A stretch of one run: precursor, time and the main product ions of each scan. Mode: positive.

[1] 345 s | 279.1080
81.0283 (17), 115.9640 (13), 123.1228 (13), 138.9206 (15), 147.1328 (18), 154.9140 (15), 156.8920 (100), 157.8927 (20), 195.9308 (54), 201.0454 (67), 202.0418 (16), 202.0537 (13), 221.0733 (13), 239.0969 (16)

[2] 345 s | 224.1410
79.0542 (5), 93.0707 (22), 97.9692 (5), 99.9696 (4), 100.1121 (14), 101.9509 (33), 119.0482 (3), 121.0653 (30), 122.0658 (3), 142.9756 (5), 143.1189 (5), 165.0559 (100), 166.0571 (16), 182.9607 (4)

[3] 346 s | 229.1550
62.0608 (15), 83.0860 (12), 88.0827 (12), 100.9593 (19), 103.9599 (14), 105.9413 (21), 150.0421 (26), 151.0307 (100), 168.1484 (14), 177.1277 (18), 187.9458 (13), 189.9343 (18), 194.1657 (13), 213.1322 (14)

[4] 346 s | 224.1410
79.0551 (8), 93.0698 (35), 94.0755 (4), 100.1127 (16), 101.9492 (27), 119.0495 (5), 121.0658 (32), 141.9369 (4), 142.9761 (3), 143.1173 (4), 165.0550 (100), 166.0592 (13)

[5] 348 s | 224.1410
58.0647 (4), 60.0810 (4), 79.0542 (10), 83.0840 (6), 91.0537 (9), 93.0703 (28), 100.1127 (16), 101.9507 (39), 121.0653 (40), 138.9685 (5), 141.9362 (4), 142.9802 (6), 165.0545 (100), 166.0588 (9)

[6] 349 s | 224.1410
58.0656 (3), 79.0539 (7), 91.0545 (9), 93.0706 (34), 99.9685 (3), 100.1118 (15), 101.9504 (34), 121.0646 (29), 142.9753 (7), 143.1168 (5), 165.0557 (100), 166.0572 (7), 182.9590 (6)

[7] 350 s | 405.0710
328.0114 (91), 330.0093 (100)

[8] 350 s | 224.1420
58.0661 (4), 79.0547 (4), 93.0714 (28), 99.9702 (4), 100.1128 (7), 101.9508 (29), 119.0504 (4), 121.0652 (30), 137.9676 (5), 138.9715 (3), 142.9775 (4), 165.0554 (100), 166.0584 (9), 182.9639 (3)

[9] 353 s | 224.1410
58.0654 (4), 79.0541 (8), 91.0548 (4), 93.0698 (35), 100.1118 (7), 101.9503 (34), 119.0510 (4), 121.0660 (29), 122.0679 (3), 137.9659 (4), 142.9785 (6), 165.0557 (100), 166.0582 (9), 182.9627 (4)

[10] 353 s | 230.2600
58.0629 (80), 82.0189 (22), 88.0189 (19), 139.0845 (20), 149.9200 (23), 151.0308 (39), 155.0002 (21), 188.1146 (21), 189.9354 (53), 190.8771 (19), 211.1724 (33), 212.2257 (71), 212.2431 (100), 213.2435 (42)

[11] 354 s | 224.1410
58.0641 (4), 79.0550 (6), 91.0552 (4), 93.0705 (34), 100.1124 (6), 101.9495 (23), 121.0650 (28), 142.9756 (4), 165.0553 (100), 166.0585 (5), 182.9600 (4)

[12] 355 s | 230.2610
58.0630 (97), 85.0962 (45), 99.0520 (56), 128.0160 (100), 137.0217 (46), 148.0119 (52), 151.9031 (52), 164.0244 (63), 171.1143 (41), 172.9961 (55), 184.0779 (47), 205.9378 (41), 209.0402 (43), 212.2410 (91)

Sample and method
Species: Camellia sinensis
Study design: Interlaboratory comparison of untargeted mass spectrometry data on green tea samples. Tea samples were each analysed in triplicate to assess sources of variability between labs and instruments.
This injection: material: green tea
Dataset: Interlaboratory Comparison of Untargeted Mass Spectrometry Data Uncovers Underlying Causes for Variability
